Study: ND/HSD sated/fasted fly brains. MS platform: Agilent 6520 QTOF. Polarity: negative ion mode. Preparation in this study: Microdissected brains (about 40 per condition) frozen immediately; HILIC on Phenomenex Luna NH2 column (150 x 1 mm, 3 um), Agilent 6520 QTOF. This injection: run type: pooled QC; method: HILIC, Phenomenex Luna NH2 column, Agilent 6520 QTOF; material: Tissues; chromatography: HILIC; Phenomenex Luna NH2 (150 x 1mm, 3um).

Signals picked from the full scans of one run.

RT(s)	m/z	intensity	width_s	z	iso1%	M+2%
318	859.533	1.7e5	28	1	45	-
318	279.233	1.5e5	21	-	-	-
320	352.222	2.9e3	16	-	-	-
321	255.233	4.3e5	23	1	17	2
323	858.522	6.8e4	30	-	-	-
323	351.220	8.9e3	24	-	-	-
326	857.518	1.4e5	30	-	-	-
326	277.217	4.2e4	24	1	20	-
326	835.531	1.9e4	32	1	43	19
328	855.502	4.0e4	29	1	52	-
330	833.517	4.3e4	29	1	44	-
332	853.487	6.9e3	27	1	52	-
333	253.217	1.1e5	25	1	18	-
334	831.502	2.3e4	27	1	44	-
334	809.512	2.7e3	26	1	38	-
335	241.217	1.8e4	27	1	18	-
336	293.179	1.5e4	27	1	18	10
336	807.502	1.2e4	29	-	-	-
336	829.487	4.7e3	28	-	-	-
339	808.505	5.3e3	26	-	-	-
339	830.490	2.8e3	22	-	-	-
340	805.487	6.3e3	29	1	51	-
344	635.295	3.4e3	23	-	-	-
351	227.202	6.3e5	31	1	15	2
352	323.189	1.3e4	30	-	-	-
355	324.192	3.1e3	28	-	-	-
357	447.134	4.2e3	33	-	-	-
361	341.108	5.2e4	130	1	14	-
361	116.072	1.0e4	52	-	-	-
361	179.056	4.4e3	70	-	-	-
362	225.186	7.3e3	34	1	21	-
362	363.090	3.5e3	118	-	-	-
363	285.099	2.6e3	115	-	-	-
374	213.185	3.3e3	36	1	16	-
376	299.259	3.7e3	37	-	-	-
376	726.543	2.6e3	150	-	-	-
394	115.061	2.6e3	23	-	-	-
395	199.170	1.5e4	43	1	15	-
398	203.082	1.8e4	33	1	16	-
402	164.071	1.8e4	38	1	13	-
404	456.171	3.9e3	54	-	-	-
410	114.056	3.1e4	52	-	-	-
411	380.085	2.6e3	101	-	-	-
412	404.104	3.6e3	61	-	-	-
418	377.085	3.8e4	110	-	-	-
419	683.224	2.8e3	95	1	32	-
420	490.159	7.0e3	38	-	-	-
421	379.081	1.5e4	112	-	-	-
421	378.088	5.7e3	109	-	-	-
423	148.043	1.9e4	51	-	-	-
423	401.129	1.8e4	125	-	-	-
433	402.132	3.5e3	108	-	-	-
466	339.228	2.7e3	35	1	21	-
478	171.138	5.1e3	34	1	17	-
485	209.094	2.0e4	18	-	-	-
488	383.060	4.1e3	20	-	-	-
498	153.055	3.2e3	16	-	-	-
498	285.100	2.5e3	157	-	-	-
500	227.128	9.8e3	14	1	12	-
504	157.123	9.3e4	14	1	10	1
509	171.012	5.6e3	10	-	-	-
512	154.947	7.5e3	119	-	-	-
513	175.043	1.7e4	481	-	-	-
513	207.069	1.1e4	447	-	-	-
513	247.042	3.5e3	207	1	17	-
513	207.012	3.0e3	11	1	17	-
514	208.934	3.5e3	86	-	-	-
523	286.911	3.1e3	93	-	-	-
526	143.107	2.4e4	11	1	9	-
530	110.975	2.7e3	12	-	-	-
533	267.073	4.3e3	47	-	-	-
536	172.957	1.4e4	125	-	-	-
538	232.924	5.9e3	94	-	-	-
538	599.318	2.9e3	12	1	33	-
544	598.306	2.9e3	15	-	-	-
547	597.303	9.5e3	14	-	-	-
554	595.288	1.6e4	16	1	30	-
554	129.092	8.2e3	13	1	15	-
558	814.559	1.6e4	10	1	46	-
558	816.573	7.3e3	11	1	45	21
559	812.544	9.4e3	10	1	52	-
563	593.272	7.7e3	12	1	36	-
563	772.547	3.2e3	11	1	44	-
564	770.533	2.7e3	10	1	52	-
564	247.044	2.5e3	16	-	-	-
565	810.524	3.8e3	12	1	36	-
567	569.273	9.3e3	13	1	33	-
567	808.510	5.7e3	12	1	51	-
568	824.482	3.9e3	13	1	46	-
569	786.529	2.8e5	13	1	43	-
571	806.495	5.3e3	15	1	46	-
573	784.513	2.7e5	12	1	43	-
573	822.467	2.8e3	15	1	51	-
575	182.012	1.1e4	23	-	-	-
576	180.066	4.4e4	24	1	10	-
576	804.478	4.9e3	16	1	46	-
577	782.497	2.9e5	12	1	44	-
577	820.451	3.0e3	19	1	48	-
579	760.511	3.4e4	13	1	42	-
580	693.449	2.6e3	12	1	40	-
581	780.482	3.3e5	12	1	45	-
582	758.496	5.6e4	13	1	43	-
582	802.464	5.5e3	16	1	48	-
582	818.437	3.8e3	15	1	55	-
584	778.466	1.7e5	11	1	45	-
585	756.481	5.3e4	11	1	45	-
585	800.449	3.8e3	12	1	47	-
588	754.466	2.1e4	10	1	48	-
588	734.496	3.2e3	13	1	48	10
589	732.481	6.9e3	10	1	42	-
592	730.465	4.4e3	11	1	44	-
595	247.042	3.7e3	42	-	-	-
599	208.934	2.8e3	38	1	13	63
603	286.911	2.9e3	34	-	-	-
605	242.176	5.5e3	17	1	16	-
619	124.007	1.0e5	22	1	3	5
619	271.004	6.7e3	20	-	-	-
619	249.023	4.5e3	19	-	-	-
620	286.976	3.5e3	18	-	-	-
640	118.051	5.4e3	24	-	-	-
648	183.017	3.6e3	29	-	-	-
648	319.027	3.0e3	21	-	-	-
650	145.061	7.0e4	21	1	7	-
650	127.051	6.7e3	21	-	-	-
651	313.113	5.8e3	17	-	-	-
652	167.043	6.6e3	27	-	-	-
652	329.087	2.8e3	20	-	-	-
669	232.924	6.6e3	24	-	-	-
672	665.213	2.6e3	27	1	35	11
684	116.963	3.2e3	10	-	-	-
684	122.967	2.5e3	13	-	-	-
687	188.939	7.8e3	14	-	-	-
688	228.931	2.9e3	14	-	-	-
689	294.903	5.2e3	11	-	-	-
689	334.895	2.9e3	14	-	-	-
690	400.867	3.7e3	10	-	-	-
691	198.965	2.9e3	11	-	-	-
692	204.970	3.9e3	15	-	-	-
692	270.941	3.7e3	14	-	-	-
693	286.973	5.7e3	13	-	-	-
694	352.860	3.1e3	14	-	-	-
695	246.980	1.2e4	12	-	-	-
695	328.983	1.1e4	11	-	-	-
695	176.983	1.0e4	17	-	-	-
695	368.976	5.7e3	12	-	-	-
695	352.944	4.4e3	12	-	-	-
695	434.947	3.5e3	11	-	-	-
695	532.977	2.8e3	9	-	-	-
696	450.978	3.6e3	10	-	-	-
698	59.015	2.0e4	12	1	4	-
698	410.986	8.8e3	10	-	-	-
698	492.989	4.8e3	10	-	-	-
698	181.009	4.1e3	13	-	-	-
698	263.012	3.8e3	11	-	-	-
698	222.935	3.5e3	10	-	-	-
698	214.048	3.0e3	10	-	-	-
698	574.990	2.6e3	8	-	-	-
699	427.057	4.5e3	16	-	-	-
701	232.967	2.7e3	16	-	-	-
702	304.983	5.7e3	19	-	-	-
702	550.979	2.7e3	18	-	-	-
703	141.058	1.1e5	31	1	5	-
703	59.047	2.2e4	30	-	-	-
704	387.067	1.0e4	26	1	14	-
704	386.983	5.8e3	19	-	-	-
704	468.982	3.7e3	17	-	-	-
705	154.104	7.2e3	40	1	12	-
706	305.066	1.4e4	26	1	10	-
707	223.063	9.1e3	27	-	-	-
707	321.014	4.6e3	25	-	-	-
707	469.064	4.1e3	22	-	-	-
707	362.939	3.0e3	26	-	-	-
708	281.020	4.0e3	29	-	-	-
708	403.016	3.0e3	22	-	-	-
708	249.016	2.6e3	40	-	-	-
709	119.009	6.3e3	40	-	-	-
709	222.980	3.4e3	22	-	-	-
709	198.935	2.7e3	27	-	-	-
711	445.020	2.8e3	27	-	-	-
711	280.939	2.8e3	23	-	-	-
712	258.891	4.4e3	24	-	-	-
712	316.850	3.4e3	24	-	-	-
714	806.002	1.3e4	40	1	18	-
714	363.022	5.4e3	30	-	-	-
714	338.978	2.8e3	30	-	-	-
714	314.853	2.8e3	25	-	-	-
715	117.012	1.5e4	40	-	-	-
715	119.076	4.2e3	40	-	-	-
715	490.720	2.4e3	21	-	-	-
716	256.894	4.2e3	24	-	-	-
717	248.881	2.6e3	25	-	-	-
719	250.878	3.3e3	24	-	-	-
719	550.673	2.4e3	20	-	-	-
720	723.504	3.3e3	17	-	-	-
724	724.005	2.7e3	17	1	21	-
727	92.965	1.3e4	30	-	-	-
728	506.663	4.3e3	16	-	-	-
729	798.434	4.4e3	17	-	-	-
729	678.531	4.0e3	18	-	-	-
729	498.675	3.3e3	17	-	-	-
